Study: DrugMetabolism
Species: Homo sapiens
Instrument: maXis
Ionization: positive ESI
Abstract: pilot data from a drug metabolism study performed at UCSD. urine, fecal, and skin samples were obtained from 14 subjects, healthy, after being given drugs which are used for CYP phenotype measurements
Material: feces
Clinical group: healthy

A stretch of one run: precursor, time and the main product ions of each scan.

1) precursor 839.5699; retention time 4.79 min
m/z | int
:--- | :---
839.569 | 999
835.616 | 21
836.619 | 13
837.499 | 9
513.290 | 7
837.598 | 6
133.083 | 6
837.654 | 6
811.866 | 5

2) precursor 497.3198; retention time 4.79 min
m/z | int
:--- | :---
497.319 | 999
133.083 | 40
494.308 | 31
494.814 | 22
486.330 | 21
495.305 | 18
395.227 | 15
188.099 | 13
232.130 | 11
124.077 | 11
177.123 | 11
89.056 | 10
486.839 | 10
99.034 | 10
99.108 | 10
495.133 | 10
144.074 | 10
397.232 | 10
166.091 | 9
155.096 | 9
164.098 | 8
103.035 | 8
327.182 | 8
353.204 | 8
477.127 | 8
87.049 | 7
335.213 | 7
244.153 | 7
279.707 | 7

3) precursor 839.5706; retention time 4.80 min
m/z | int
:--- | :---
839.571 | 999
835.617 | 11
818.581 | 6
836.630 | 6
134.099 | 6

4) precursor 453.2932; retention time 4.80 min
m/z | int
:--- | :---
453.293 | 999
89.054 | 33
133.082 | 26
177.111 | 21
450.287 | 16
221.136 | 11
210.116 | 10
102.063 | 9
442.806 | 9
420.409 | 8
451.283 | 7
351.203 | 7
180.121 | 6
80.049 | 6
355.217 | 6
409.061 | 6
127.139 | 6
442.298 | 6
99.094 | 6
164.094 | 6
190.115 | 6
433.320 | 6
337.104 | 5
144.072 | 5

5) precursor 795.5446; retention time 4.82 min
m/z | int
:--- | :---
795.544 | 999
791.604 | 9

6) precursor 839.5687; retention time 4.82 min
m/z | int
:--- | :---
839.571 | 999
835.616 | 16
836.618 | 15
837.540 | 9
835.542 | 8
818.597 | 7
177.109 | 6
836.965 | 5
837.637 | 5

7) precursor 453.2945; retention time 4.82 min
m/z | int
:--- | :---
453.294 | 999
89.054 | 31
133.081 | 26
450.281 | 22
177.112 | 19
85.096 | 19
450.793 | 18
337.097 | 15
155.094 | 12
451.284 | 10
102.064 | 9
243.169 | 9
451.374 | 9
276.074 | 8
99.112 | 8
362.732 | 8
149.062 | 7
167.022 | 7
232.115 | 7
251.059 | 7
87.035 | 7
157.001 | 6
276.145 | 6
351.198 | 6
352.703 | 6
376.289 | 6
168.104 | 6
309.193 | 6
337.039 | 6
389.113 | 6
180.127 | 6
199.142 | 6

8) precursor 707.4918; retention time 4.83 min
m/z | int
:--- | :---
707.491 | 999

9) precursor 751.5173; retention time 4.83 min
m/z | int
:--- | :---
751.518 | 999
749.499 | 6

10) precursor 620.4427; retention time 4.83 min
m/z | int
:--- | :---
620.443 | 999
540.008 | 36

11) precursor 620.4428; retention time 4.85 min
m/z | int
:--- | :---
620.443 | 999
540.004 | 24

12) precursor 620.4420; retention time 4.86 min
m/z | int
:--- | :---
620.444 | 999
540.006 | 23
477.985 | 15

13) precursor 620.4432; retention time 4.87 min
m/z | int
:--- | :---
620.443 | 999
540.007 | 27
477.992 | 23

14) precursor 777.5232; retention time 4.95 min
m/z | int
:--- | :---
445.234 | 999
355.282 | 843
446.238 | 313
356.286 | 183
775.456 | 37
389.170 | 22
355.208 | 18
357.300 | 18
390.159 | 17
708.516 | 16
774.550 | 14
395.296 | 14
416.256 | 14
260.049 | 14
133.093 | 13
143.069 | 13
447.241 | 13
743.465 | 13
357.274 | 13
706.027 | 12
367.178 | 12
485.320 | 12
404.926 | 11
177.105 | 11
337.096 | 11
372.164 | 11
221.137 | 10
325.212 | 10
531.307 | 10

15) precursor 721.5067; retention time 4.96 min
m/z | int
:--- | :---
721.508 | 999
385.161 | 26
333.209 | 20
445.234 | 19
109.038 | 17
677.420 | 17
659.059 | 16
719.487 | 16
321.255 | 15
635.473 | 15
709.651 | 14
363.195 | 14
545.875 | 14
719.889 | 14
163.058 | 13
247.204 | 13
365.132 | 13
596.298 | 13
193.080 | 12
219.089 | 12
226.042 | 12
544.396 | 12
639.535 | 12
703.329 | 12
221.131 | 11
235.099 | 11
407.243 | 11
704.918 | 11
227.125 | 10
355.216 | 10
443.213 | 10
467.032 | 10
605.459 | 10
684.955 | 10
714.005 | 10
718.470 | 10

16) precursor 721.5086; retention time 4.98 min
m/z | int
:--- | :---
721.506 | 999
385.180 | 31
303.215 | 21
399.238 | 21
386.185 | 20
718.452 | 18
695.428 | 16
719.495 | 16
289.194 | 15
615.395 | 15
219.142 | 13
666.124 | 13
528.112 | 12
195.098 | 12
309.287 | 12
365.134 | 12
381.364 | 11
695.230 | 11
402.178 | 11
503.806 | 11
531.749 | 11
618.363 | 11
690.925 | 11
388.788 | 10
392.349 | 10
718.771 | 10
101.119 | 10
121.098 | 10
603.440 | 10
226.103 | 9
520.432 | 9
718.355 | 9
125.084 | 9
300.291 | 9
321.991 | 9
597.349 | 9

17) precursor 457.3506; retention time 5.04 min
m/z | int
:--- | :---
457.350 | 999
455.350 | 127
207.173 | 37
247.159 | 10
195.212 | 9
438.346 | 9
455.280 | 9
440.336 | 8
151.974 | 7
86.103 | 7
125.055 | 7
229.123 | 6
387.833 | 6
411.369 | 6
449.305 | 6
249.186 | 5
399.323 | 5
259.209 | 5

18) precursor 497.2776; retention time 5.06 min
m/z | int
:--- | :---
497.276 | 999
479.400 | 304
480.400 | 253
367.205 | 161
281.171 | 147
191.104 | 143
107.089 | 138
476.995 | 129
141.159 | 124
367.141 | 115
419.313 | 110
395.200 | 106
495.352 | 106
333.262 | 97
494.345 | 97
420.232 | 92
494.556 | 92
137.086 | 87
495.576 | 87
254.990 | 83
322.234 | 83
365.151 | 83
435.368 | 83
209.116 | 78
283.173 | 78
467.307 | 78
455.497 | 74

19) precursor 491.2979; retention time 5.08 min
m/z | int
:--- | :---
491.297 | 999
489.332 | 367
488.368 | 331
470.337 | 269
488.340 | 227
488.114 | 188
471.319 | 165
424.342 | 159
260.146 | 136
261.157 | 104
219.125 | 97
484.418 | 91
488.823 | 88
271.114 | 84
489.102 | 84
312.262 | 81
489.257 | 75
426.360 | 71
287.950 | 65
476.293 | 65
469.343 | 62
436.275 | 58
453.109 | 58
275.242 | 55
473.318 | 52

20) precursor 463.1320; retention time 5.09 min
m/z | int
:--- | :---
223.063 | 999
299.062 | 496
297.088 | 346
225.041 | 254
355.071 | 224
373.104 | 224
371.103 | 202
298.077 | 172
224.071 | 150
461.311 | 147
89.051 | 144
300.062 | 135
285.010 | 123
281.052 | 110
337.098 | 104
360.035 | 104
298.701 | 101
461.268 | 101
356.100 | 95
460.247 | 95
359.010 | 92
461.085 | 86
359.073 | 83
209.002 | 80
331.230 | 80
141.086 | 77
226.041 | 77
347.185 | 74
372.121 | 74
301.045 | 67
270.975 | 64
459.362 | 64
229.016 | 61
229.121 | 61
405.096 | 61
443.357 | 61

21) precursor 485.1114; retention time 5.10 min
m/z | int
:--- | :---
485.119 | 999
469.341 | 509
283.164 | 304
482.296 | 232
465.307 | 199
482.390 | 192
473.520 | 185
467.335 | 179
423.355 | 172
483.305 | 172
89.050 | 165
177.085 | 152
345.218 | 152
409.341 | 152
276.119 | 146
389.091 | 146
123.102 | 139
158.947 | 139
179.098 | 139
231.094 | 139
367.280 | 139
402.970 | 139
440.319 | 139
177.110 | 132
264.951 | 132
407.794 | 132
420.173 | 132
423.313 | 132
454.343 | 132
341.165 | 126
470.285 | 119
482.809 | 119
411.349 | 112
439.323 | 112
292.237 | 106
466.302 | 106

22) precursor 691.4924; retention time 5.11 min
m/z | int
:--- | :---
691.501 | 999
631.421 | 147
337.109 | 108
451.266 | 103
688.460 | 94
689.049 | 92
267.120 | 89
425.296 | 75
199.123 | 72
311.188 | 72
365.131 | 69
689.721 | 69
609.336 | 67
660.398 | 67
361.034 | 61
451.322 | 58
578.178 | 58
267.152 | 55
688.839 | 55
360.275 | 53
413.188 | 53
236.089 | 50
561.349 | 50
650.880 | 50
551.298 | 47
303.135 | 44

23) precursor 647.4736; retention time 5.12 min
m/z | int
:--- | :---
647.470 | 999
337.107 | 797
645.451 | 189
645.340 | 162
193.117 | 106
447.266 | 104
405.920 | 101
338.106 | 96
413.722 | 88
217.096 | 82
353.232 | 69
609.580 | 69
644.407 | 69
301.130 | 66
644.608 | 66
451.217 | 64
221.019 | 61
396.043 | 61
629.432 | 61
421.900 | 58
475.019 | 58
479.234 | 58
609.016 | 53
644.314 | 53
451.264 | 48
532.338 | 48
563.359 | 48
327.076 | 45
358.127 | 45
645.229 | 45
195.105 | 42
275.119 | 42
387.250 | 42
585.261 | 42

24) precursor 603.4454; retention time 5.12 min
m/z | int
:--- | :---
603.446 | 999
139.036 | 100
366.122 | 77
386.179 | 68
163.110 | 64
282.141 | 64
592.366 | 64
218.135 | 61
601.391 | 61
337.275 | 59
193.123 | 57
353.921 | 57
211.139 | 54
363.176 | 54
529.279 | 54
597.321 | 52
173.079 | 50
437.271 | 50
601.454 | 50
433.295 | 48
583.853 | 48
349.125 | 45
243.125 | 43
505.285 | 43
537.358 | 43
329.156 | 41
490.322 | 41
513.251 | 41
197.006 | 39
505.344 | 39
583.408 | 39
600.415 | 39
601.432 | 39
275.058 | 36
329.127 | 36
391.901 | 36

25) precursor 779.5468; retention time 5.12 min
m/z | int
:--- | :---
779.555 | 999
776.517 | 75
337.102 | 73
365.110 | 71
284.195 | 65
451.247 | 63
365.149 | 59
341.058 | 57
777.460 | 57
262.122 | 52
442.207 | 50
525.348 | 50
757.373 | 50
154.170 | 48
452.273 | 48
443.094 | 46
459.287 | 46
622.018 | 46
291.233 | 44
775.521 | 42
133.075 | 40
335.219 | 40
293.168 | 38
311.294 | 38
667.345 | 38
461.119 | 36
519.246 | 36
597.477 | 36
633.242 | 36
776.459 | 36
294.209 | 34
353.156 | 34
775.484 | 34
209.116 | 32
451.307 | 32
463.274 | 32

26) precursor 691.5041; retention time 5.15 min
m/z | int
:--- | :---
691.497 | 999
631.426 | 115
687.339 | 86
147.046 | 81
337.096 | 76
365.127 | 74
133.084 | 72
371.174 | 72
594.512 | 69
689.062 | 65
629.956 | 62
688.482 | 62
685.756 | 60
689.413 | 60
284.176 | 57
655.493 | 57
689.932 | 55
508.079 | 53
632.411 | 50
664.994 | 50
688.871 | 50
374.071 | 48
391.273 | 48
541.368 | 48
671.341 | 45
688.348 | 45
647.259 | 43
673.483 | 43
395.362 | 41
515.298 | 41
294.148 | 38
510.419 | 38
520.331 | 38

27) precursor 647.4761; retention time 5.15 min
m/z | int
:--- | :---
647.469 | 999
337.106 | 363
645.399 | 75
645.357 | 49
440.819 | 31
173.008 | 29
354.239 | 29
269.066 | 28
317.251 | 27
133.079 | 25
475.820 | 25
173.130 | 24
523.382 | 23
644.451 | 23
325.201 | 22
633.051 | 21
483.237 | 20
80.945 | 19
410.271 | 19
283.010 | 18
338.219 | 18
530.331 | 18
575.323 | 18
644.982 | 18
335.146 | 17
338.108 | 17
473.240 | 16
291.208 | 15
387.131 | 15
508.323 | 15

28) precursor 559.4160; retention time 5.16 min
m/z | int
:--- | :---
559.417 | 999
557.331 | 72
523.334 | 46
533.233 | 41
395.047 | 35
499.036 | 35
177.088 | 31
484.287 | 29
534.891 | 29
201.159 | 25
556.386 | 25
86.101 | 24
557.529 | 21
557.846 | 21
265.177 | 20
528.657 | 20
183.093 | 19
556.908 | 19
138.027 | 18
247.206 | 18
337.117 | 18
373.219 | 18
424.227 | 18
519.100 | 18
555.400 | 18
557.017 | 18
502.294 | 17
539.408 | 17

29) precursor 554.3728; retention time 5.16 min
m/z | int
:--- | :---
554.377 | 999
551.634 | 183
551.849 | 74
551.320 | 69
552.454 | 69
550.620 | 60
538.440 | 56
113.055 | 53
168.067 | 53
549.758 | 47
176.966 | 45
551.461 | 44
515.308 | 42
338.108 | 40
482.305 | 38
539.439 | 38
552.244 | 38
239.095 | 36
301.140 | 36
178.111 | 34
454.349 | 34
551.030 | 34
552.414 | 33
312.189 | 31
535.382 | 31
379.342 | 29
387.216 | 29
407.158 | 29
461.252 | 29
499.277 | 29

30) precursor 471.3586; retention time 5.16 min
m/z | int
:--- | :---
471.362 | 999
425.336 | 112
454.341 | 104
171.104 | 99
453.323 | 82
454.294 | 73
209.940 | 68
321.251 | 68
324.271 | 64
259.204 | 62
151.120 | 57
403.353 | 57
329.201 | 55
351.820 | 55
451.344 | 53
466.992 | 53
469.291 | 53
366.280 | 49
425.371 | 49
309.140 | 46
245.143 | 44
306.951 | 42
345.192 | 42
469.345 | 42
313.260 | 35
468.810 | 35

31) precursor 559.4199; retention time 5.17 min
m/z | int
:--- | :---
559.416 | 999
557.398 | 74
557.280 | 65
555.865 | 46
557.351 | 44
335.099 | 40
334.223 | 35
292.169 | 33
163.106 | 32
549.323 | 32
556.863 | 31
467.695 | 28
500.251 | 28
365.137 | 27
317.183 | 26
243.125 | 25
517.685 | 25
513.378 | 24
499.376 | 23
502.383 | 23
556.307 | 23
556.394 | 22
439.265 | 21
453.217 | 21
557.641 | 21
398.318 | 20
415.284 | 20
217.043 | 19
539.427 | 19
411.229 | 17
557.173 | 17

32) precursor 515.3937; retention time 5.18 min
m/z | int
:--- | :---
515.392 | 999
479.311 | 64
399.327 | 59
341.208 | 52
368.285 | 52
177.104 | 44
133.085 | 43
340.280 | 43
513.335 | 41
512.874 | 40
338.275 | 37
513.292 | 35
142.997 | 33
287.197 | 33
390.376 | 32
506.046 | 31
181.120 | 29
268.782 | 29
291.196 | 29
513.220 | 29
408.134 | 28
342.831 | 25
371.238 | 25
491.269 | 25
512.235 | 25
225.035 | 24
468.175 | 24
173.116 | 23
309.122 | 21

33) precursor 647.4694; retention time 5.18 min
m/z | int
:--- | :---
647.471 | 999
337.104 | 593
338.111 | 112
644.420 | 84
645.376 | 81
195.095 | 78
644.006 | 52
283.005 | 50
311.293 | 49
292.999 | 42
578.457 | 40
276.970 | 39
283.194 | 39
310.172 | 39
381.069 | 36
365.140 | 34
426.241 | 34
305.245 | 32
337.972 | 32
349.053 | 32
389.296 | 32
393.317 | 31
395.002 | 31
550.279 | 31
561.432 | 31
608.354 | 31
556.435 | 29
347.172 | 27
366.156 | 27
389.255 | 27
419.889 | 27
339.336 | 26
352.212 | 26
421.238 | 26
644.625 | 26

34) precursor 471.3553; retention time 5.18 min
m/z | int
:--- | :---
471.361 | 999
453.333 | 109
425.356 | 84
383.327 | 57
469.326 | 51
99.077 | 48
453.169 | 48
468.344 | 41
255.174 | 39
456.336 | 39
119.084 | 38
227.163 | 38
454.355 | 38
135.112 | 36
217.151 | 36
217.198 | 35
419.331 | 35
249.129 | 33
271.079 | 33
295.013 | 33
347.288 | 32
468.308 | 32
343.317 | 30
353.262 | 30
453.370 | 30
187.036 | 29
379.339 | 29
432.965 | 29
350.956 | 28
159.115 | 25
243.127 | 25
258.185 | 25
185.001 | 23
213.133 | 23
279.227 | 23
365.334 | 23

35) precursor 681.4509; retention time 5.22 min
m/z | int
:--- | :---
365.133 | 999
337.104 | 601
366.147 | 375
681.460 | 292
338.105 | 212
678.237 | 168
679.924 | 168
678.469 | 121
119.000 | 108
353.284 | 94
662.290 | 91
679.469 | 86
395.362 | 83
679.434 | 83
323.245 | 80
455.233 | 72
558.206 | 72
355.083 | 66
595.825 | 66
366.018 | 63
269.222 | 61
285.015 | 61
335.002 | 61
394.229 | 61
605.339 | 61
627.228 | 61
670.826 | 61
383.199 | 58
481.278 | 58
353.254 | 55
488.143 | 55
495.094 | 55
516.809 | 55
251.119 | 52
365.089 | 52
367.145 | 52

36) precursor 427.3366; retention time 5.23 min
m/z | int
:--- | :---
427.340 | 999
411.362 | 102
217.154 | 74
133.094 | 68
425.350 | 62
367.190 | 52
199.147 | 45
393.350 | 39
283.172 | 35
425.242 | 35
80.938 | 34
327.299 | 32
131.080 | 31
257.240 | 31
367.964 | 31
425.142 | 29
250.094 | 28
353.319 | 28
407.291 | 28
147.108 | 26
337.146 | 26

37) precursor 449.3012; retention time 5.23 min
m/z | int
:--- | :---
449.304 | 999
395.244 | 109
406.970 | 109
447.386 | 106
355.441 | 100
387.317 | 100
141.169 | 91
447.302 | 88
447.347 | 85
219.182 | 80
276.161 | 77
285.066 | 74
249.186 | 71
81.064 | 68
318.264 | 68
131.081 | 65
270.186 | 65
320.904 | 65
394.284 | 62
435.243 | 62
239.150 | 59
429.346 | 59
223.060 | 56
256.009 | 56
391.230 | 56
432.685 | 56
433.296 | 56
235.165 | 53
393.347 | 53
398.282 | 50
398.196 | 47

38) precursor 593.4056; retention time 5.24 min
m/z | int
:--- | :---
411.363 | 999
412.366 | 322
593.405 | 165
591.428 | 114
429.374 | 81
413.373 | 53
430.377 | 30
393.349 | 28
394.359 | 23
133.095 | 17
590.467 | 16
390.144 | 15
395.356 | 15
353.318 | 14
365.136 | 14
189.103 | 14
413.332 | 14
175.110 | 12
272.207 | 12
488.982 | 12
429.334 | 12
263.122 | 11
397.345 | 11
553.169 | 11
574.422 | 11
239.177 | 11
590.327 | 11
295.155 | 10
573.464 | 10

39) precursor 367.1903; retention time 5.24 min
m/z | int
:--- | :---
365.136 | 999
367.186 | 113
142.934 | 50
160.956 | 45
163.074 | 37
307.298 | 31
345.679 | 30
251.927 | 27
306.250 | 27
270.178 | 26
236.970 | 24
321.160 | 24
365.671 | 22
271.138 | 18

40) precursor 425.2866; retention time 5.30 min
m/z | int
:--- | :---
425.287 | 999
367.180 | 65
407.323 | 47
423.235 | 42
239.022 | 37
369.234 | 37
405.320 | 33
123.118 | 32
177.005 | 32
285.249 | 32
365.131 | 32
381.345 | 32
162.969 | 30
295.122 | 29
330.082 | 29
366.138 | 29
180.991 | 26
423.287 | 25
182.088 | 24
409.304 | 24
244.845 | 22
257.215 | 22
